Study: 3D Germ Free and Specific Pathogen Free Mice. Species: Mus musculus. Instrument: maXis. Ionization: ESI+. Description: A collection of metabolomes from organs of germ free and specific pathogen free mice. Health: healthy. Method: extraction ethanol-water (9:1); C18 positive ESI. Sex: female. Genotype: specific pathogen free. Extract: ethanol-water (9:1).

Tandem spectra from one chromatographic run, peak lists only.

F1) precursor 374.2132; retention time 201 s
m/z;相対強度
243.0887;100
359.1376;26
235.0759;19
93.8617;16
234.7864;16
275.0561;16
112.0136;16
194.0024;15
129.1021;14
111.9736;14
200.1049;14
279.9104;14
129.1308;13
237.1223;13
231.1546;13
136.0057;13
224.9886;13
244.0876;13
250.8891;13
300.1999;13
341.1253;13
202.1347;12
84.0815;12
245.0750;12
276.0229;12
201.1326;12
214.1876;12
220.8602;12

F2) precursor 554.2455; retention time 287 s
m/z;相対強度
554.2463;100
536.2406;21
501.2214;15
359.2314;15
500.2132;15
148.0043;14
413.2634;11
537.2427;10
502.2529;10
538.2934;10
320.6965;9
433.5086;9
496.5240;9
518.2272;9
503.2581;9
180.1572;9
271.1138;8
349.1272;8
519.2280;8
484.1902;8
243.1688;8
253.9268;8
337.1274;8
352.2578;8
510.2873;8
146.0172;8
396.2872;8
457.7738;8

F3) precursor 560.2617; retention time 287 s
m/z;相対強度
560.2620;100
471.5410;14
558.2343;13
337.2523;13
336.1244;12
151.1686;12
150.9682;11
427.1664;11
516.2003;10
552.1877;10
297.1008;10
227.1521;9
298.1948;9
393.3131;9
148.0080;9
299.0467;9
438.1190;9
382.2510;9
255.1256;9
464.2570;9
541.3530;9
133.0864;8
244.1182;8
524.2368;8
463.2682;8
254.1201;8
195.0807;8
522.2245;8

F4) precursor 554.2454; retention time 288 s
m/z;相対強度
554.2434;100
148.0060;11
536.2347;10
484.2427;9
518.2235;9
502.2605;7
148.0298;6
431.2908;6
520.2748;6
131.0738;6
194.8836;6
413.3443;6
86.0947;5
193.0813;5
368.8956;5
512.8502;5
292.9116;5
501.2298;5
249.1443;5
160.1204;5
383.1884;5
398.1137;5
538.2601;5
466.2295;5
520.9399;5
405.2090;4
432.0076;4
395.3065;4

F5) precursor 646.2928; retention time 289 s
m/z;相対強度
554.2449;100
246.0075;16
101.0747;16
555.2485;16
337.2484;15
311.1786;14
542.2968;14
217.0687;14
107.0891;14
97.0996;13
277.1139;13
562.9421;13
465.2478;13
557.8928;13
558.2403;13
171.1116;12
186.1240;12
556.2319;12
601.2081;12
519.9158;12
195.9566;12
262.1655;12
401.1463;12
228.2023;12
429.1374;12
129.1084;12
261.1108;12
120.0768;11

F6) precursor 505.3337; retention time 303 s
m/z;相対強度
505.3336;100
256.0982;16
376.9839;16
271.9229;16
267.1809;15
119.0789;15
389.8359;15
316.8565;14
107.0951;14
185.0811;14
223.0811;13
325.0221;12
341.2498;12
304.1006;12
263.2025;12
211.0627;11
364.2144;11
241.1396;11
278.9531;11
346.8801;11
403.7937;11
204.8880;10
385.1209;10
418.8590;10
177.9734;10
229.0075;9
354.9568;9
393.0255;9

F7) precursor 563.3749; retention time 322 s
m/z;相対強度
563.3768;100
437.4998;16
268.0461;14
331.9106;14
323.1436;14
186.1130;13
337.1971;13
381.1291;13
328.8178;13
320.8535;13
281.1422;12
376.9340;12
134.9505;12
164.9175;12
404.9092;11
515.2168;11
505.0298;11
543.2052;11
473.1919;11
347.2729;11
523.0204;11
173.0882;10
281.1155;10
429.1371;10
544.1832;10
426.3990;10
209.0778;10
389.0046;10

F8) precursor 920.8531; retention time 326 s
m/z;相対強度
385.2305;100
738.8419;94
776.0131;84
762.8788;76
870.3998;69
755.0532;66
140.0646;64
843.7010;62
440.9368;58
625.9347;57
595.0386;55
283.1189;54
729.7816;53
373.1307;52
615.6428;51
725.0636;51
302.2112;49
697.8751;49
864.0075;49
810.6034;48
323.1651;46
221.1084;45
479.5132;45
612.2738;44
630.1841;44
502.3442;43
711.8870;43
512.2118;42

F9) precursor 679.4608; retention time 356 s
m/z;相対強度
679.4596;100
447.2328;12
501.0751;12
222.8795;11
251.1441;11
161.9393;11
539.8699;11
179.0013;10
416.9291;10
155.9747;10
390.9714;10
173.0542;10
120.0767;10
295.2162;10
563.2956;10
80.9505;9
331.1345;9
274.1929;9
405.0413;9
177.0148;9
583.6643;9
519.7387;9
643.0688;9
237.1314;9
410.9274;9
435.0169;9
466.6807;9
581.0259;8

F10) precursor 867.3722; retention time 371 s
m/z;相対強度
453.1669;100
454.1688;32
455.1661;16
243.1256;4
275.1285;4
358.6895;4
391.8365;3
411.9152;3
258.9246;3
405.2019;3
643.2502;3
755.1378;3
220.0720;3
379.8805;3
438.1888;3
453.2346;3
456.1719;3
605.0840;3
402.8718;3
311.2275;3
455.2522;3
639.4997;3
738.8687;3
400.7957;3
409.7033;3
591.2090;3
601.0030;3
734.8001;3

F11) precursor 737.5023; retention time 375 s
m/z;相対強度
737.5065;100
184.0739;27
438.1945;14
437.1889;14
323.1473;12
512.3152;11
135.0869;11
456.8351;10
187.1069;10
505.2320;10
320.1241;10
435.0171;9
585.0147;9
511.1911;9
304.8120;9
548.9375;8
564.2991;8
656.0690;8
389.1655;8
398.0229;8
446.9219;8
699.2809;8
260.0999;7
554.3206;7
345.1574;7
140.0669;7
222.9103;7
700.2875;7

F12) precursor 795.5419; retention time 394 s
m/z;相対強度
795.5433;100
390.3972;14
461.7249;14
566.3137;12
490.2849;12
503.1681;12
790.5992;11
184.0787;11
310.2145;11
224.9316;11
542.3365;11
546.3410;11
722.1483;10
427.2280;10
530.3234;10
457.2338;9
755.9974;9
524.2935;9
592.3061;9
732.2905;9
104.1066;9
455.1958;9
506.2584;9
544.3377;9
407.2562;9
554.7551;9
542.3087;9
669.1981;9

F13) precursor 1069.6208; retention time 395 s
m/z;相対強度
568.3370;100
184.0716;73
544.3389;71
542.3214;44
548.2728;43
569.3412;43
545.3425;25
502.2934;22
570.2584;22
526.2950;22
543.3284;21
566.3176;19
524.2769;16
1051.2531;15
567.3174;14
569.4274;14
184.0277;14
86.1149;13
545.4211;13
590.3204;13
508.2837;12
697.6532;12
274.8215;12
549.3231;12
550.2906;12
506.2671;12
591.3162;12
104.1086;11

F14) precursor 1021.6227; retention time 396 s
m/z;相対強度
520.3384;100
521.3399;28
184.0743;15
522.3491;8
543.3281;8
568.3458;6
502.3276;5
521.4249;5
566.3271;5
544.3282;5
542.3170;4
549.2930;4
103.8736;4
129.1014;4
590.3196;4
431.9750;4
542.3948;4
235.8109;3
525.3142;3
903.3184;3
467.8324;3
104.1076;3
494.3168;3
522.2661;3
386.2690;3
140.1728;3
524.4671;3
907.0503;3

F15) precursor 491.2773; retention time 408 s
m/z;相対強度
184.0737;100
489.3308;27
437.1875;17
419.1736;16
161.0803;15
220.1015;15
125.0003;14
98.9851;14
338.1066;14
440.1607;14
104.1021;14
241.0040;13
343.1769;13
450.2141;13
155.0130;13
371.1589;13
286.9380;12
384.1561;12
321.2454;12
226.9577;11
383.1537;11
275.1088;11
344.2936;11
478.3212;11
449.1947;11
195.0337;10
399.2412;10
81.0865;10

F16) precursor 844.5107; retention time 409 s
m/z;相対強度
518.3199;100
519.3290;20
104.1068;17
459.2497;13
175.1340;10
534.2952;9
520.3340;8
246.1381;7
353.1577;7
262.0862;7
416.6568;7
129.0990;6
471.2649;6
237.1128;5
243.1471;5
437.2042;5
517.2126;5
602.2946;5
585.2208;5
291.2244;5
476.2622;5
216.8166;5
333.1536;5
568.3319;5
842.1763;5
448.1072;5
518.3907;5
810.5264;5

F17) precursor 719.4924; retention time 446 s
m/z;相対強度
719.4882;100
184.0729;18
253.0382;16
338.1072;14
412.8161;13
507.2130;13
661.4576;13
714.6964;13
263.1580;12
216.1678;12
248.2077;12
553.1098;12
717.6541;12
115.0787;12
301.1395;11
397.2426;11
706.4830;11
316.3515;11
369.8669;11
527.3215;11
660.3538;11
180.9028;11
316.8219;11
333.2379;11
184.0957;10
429.1172;10
284.8746;10
568.0764;10

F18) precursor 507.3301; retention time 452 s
m/z;相対強度
507.3254;100
160.0401;17
127.0386;13
368.3216;13
472.2499;13
505.3472;13
356.1905;12
221.1084;12
367.3095;12
384.2519;12
396.1968;12
205.0476;11
207.1050;11
293.2489;11
222.0020;11
462.1615;10
475.7902;10
183.1205;10
381.1836;10
263.1738;10
137.0625;9
451.0624;9
504.2753;9
207.2052;9
319.1646;9
377.1349;9
365.1943;8
172.9523;7

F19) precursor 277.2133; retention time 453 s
m/z;相対強度
149.0220;100
121.0267;29
218.1105;10
94.0370;10
117.0763;10
182.9779;9
203.0822;9
105.0724;8
128.0758;7
191.0594;7
148.0856;7
123.1148;6
65.9669;6
255.0846;6
190.0770;6
192.0911;6
233.1293;6
275.2374;5
274.1205;5
162.1012;4
263.2866;4

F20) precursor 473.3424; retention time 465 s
m/z;相対強度
473.3428;100
259.0139;12
438.3397;11
260.1093;10
371.1516;10
133.9892;9
357.1473;9
220.9426;9
316.1562;9
351.1321;9
359.2090;8
432.9584;8
68.9430;8
375.0334;8
387.1951;7
263.1799;7
354.0885;7
407.9225;7
413.2554;7
353.2287;7
470.3462;7
456.3418;6
140.0668;6
249.1663;6
133.0154;6
437.2375;6
180.9051;6
201.1013;6

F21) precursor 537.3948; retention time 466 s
m/z;相対強度
537.3956;100
184.0726;19
534.2949;13
247.2376;11
137.1324;11
228.9808;10
281.1624;10
180.9027;10
239.1255;9
465.1751;9
477.3483;9
492.2598;9
535.0178;9
343.2509;9
399.7383;9
244.1343;9
374.0262;9
406.2187;8
474.1701;8
164.9151;8
389.2481;8
416.2681;8
161.1309;8
132.0087;8
207.0508;8
260.1546;8
196.0290;8
183.1152;8

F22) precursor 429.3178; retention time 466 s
m/z;相対強度
429.3193;100
165.0897;18
205.1217;13
181.1648;11
194.8507;11
325.3381;10
137.0626;10
137.0975;10
162.0963;10
184.0686;10
97.1035;9
233.1385;9
311.2875;9
254.0730;8
326.3320;8
328.0795;8
324.3221;7
179.0732;7
269.1573;7
194.1022;7
332.2586;7
279.0399;7
213.0517;6
214.1412;6
278.9270;6
380.8346;6
393.2350;6
278.9868;6

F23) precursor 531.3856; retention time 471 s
m/z;相対強度
531.3855;100
283.2693;19
145.0964;15
111.1265;14
193.0787;14
143.0205;12
216.1294;12
229.1069;11
517.9682;11
261.1267;11
230.9581;11
256.2606;11
194.9920;11
333.2373;11
127.1461;10
317.1717;10
401.0703;10
343.2100;10
231.1938;10
233.0351;10
287.1602;10
413.2112;10
164.9354;9
368.2089;9
263.2027;9
297.2416;9
483.0716;9
253.8922;8

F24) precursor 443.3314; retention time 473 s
m/z;相対強度
443.3347;100
109.0665;20
147.1048;20
441.3098;20
139.1061;18
152.0692;13
190.9821;12
338.3034;12
163.1301;12
85.0282;12
427.2196;12
137.0925;10
165.0449;10
311.1920;10
325.7461;10
361.3140;10
151.1660;10
327.2223;10
275.1940;9
397.2650;9
212.0976;9
425.3071;9
153.0882;9
237.1187;9
273.0744;9
301.1299;9
193.1474;9
389.3059;9

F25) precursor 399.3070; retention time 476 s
m/z;相対強度
399.3072;100
296.2873;19
189.1681;19
129.0720;15
105.0703;15
108.1469;15
131.0852;14
344.1571;14
221.0669;14
241.1737;13
279.1027;13
159.0883;13
175.1472;13
47.9903;12
240.1869;12
133.1006;12
159.1209;12
229.1972;12
189.1353;11
198.9844;11
300.1515;11
356.2465;11
340.3729;11
143.0896;11
298.2981;11
130.9896;10
151.1440;10
173.0751;10

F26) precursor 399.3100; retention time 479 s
m/z;相対強度
399.3091;100
159.1159;20
97.0682;17
87.0454;14
254.2853;14
124.9967;14
347.3358;14
131.0871;13
187.1449;12
175.0630;12
111.0436;12
129.1013;12
107.0890;11
189.1626;11
359.2958;11
296.2954;10
299.0435;10
343.2244;10
363.2896;10
177.1655;9
220.0543;9
339.2259;9
171.9498;8
173.1326;8
237.2109;8
286.1168;8
354.3318;8
380.1672;8

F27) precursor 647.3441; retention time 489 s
m/z;相対強度
647.3354;100
347.1967;69
348.1986;27
341.1742;23
184.0745;21
337.1053;17
176.0641;16
343.1855;16
154.0839;15
335.2435;15
342.1749;15
377.2872;15
101.0607;15
184.1010;14
471.2182;14
334.2654;13
189.0726;13
347.2779;13
527.3211;13
86.0930;13
348.2593;13
527.3952;13
240.2272;12
343.2122;12
271.8906;12
290.1765;12
317.1968;12
344.2202;12

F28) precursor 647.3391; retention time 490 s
m/z;相対強度
347.1949;100
647.3416;95
184.0745;22
343.2232;20
225.9106;18
202.1260;17
376.4283;16
342.1867;15
377.2353;14
218.9204;13
95.0885;13
341.1800;13
179.0650;12
249.1506;12
365.1939;12
590.3245;12
343.1693;12
547.2244;12
335.2250;12
336.1865;12
419.2660;12
644.4705;12
294.1684;12
332.8852;12
200.0372;11
377.3044;11
529.3810;11
119.9569;11

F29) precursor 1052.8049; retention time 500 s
m/z;相対強度
537.3923;100
538.3986;47
539.3936;15
522.2803;7
399.2576;7
696.9571;6
286.1913;6
187.0582;6
632.7822;6
644.1690;6
537.2964;5
448.2765;5
480.9207;5
782.4841;5
512.3698;5
462.8330;5
448.0661;5
215.9369;5
483.2514;5
539.5058;5
519.2501;4
399.1981;4
506.8592;4
776.9777;4
659.0414;4
1048.2034;4
516.2241;4
827.8123;4

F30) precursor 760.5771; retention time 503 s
m/z;相対強度
184.0731;100
758.5792;17
185.0757;16
135.0012;11
104.1087;10
166.9788;10
306.2501;10
714.0199;10
282.3431;9
386.1748;9
164.9192;9
387.2850;9
389.3376;9
89.0580;9
527.3203;8
128.0014;8
243.0170;8
467.1872;8
137.8407;7
343.2245;7
515.2479;7
184.2059;7
249.1524;7
488.0121;7
372.1480;7
378.3300;7
131.0715;7
135.0775;7
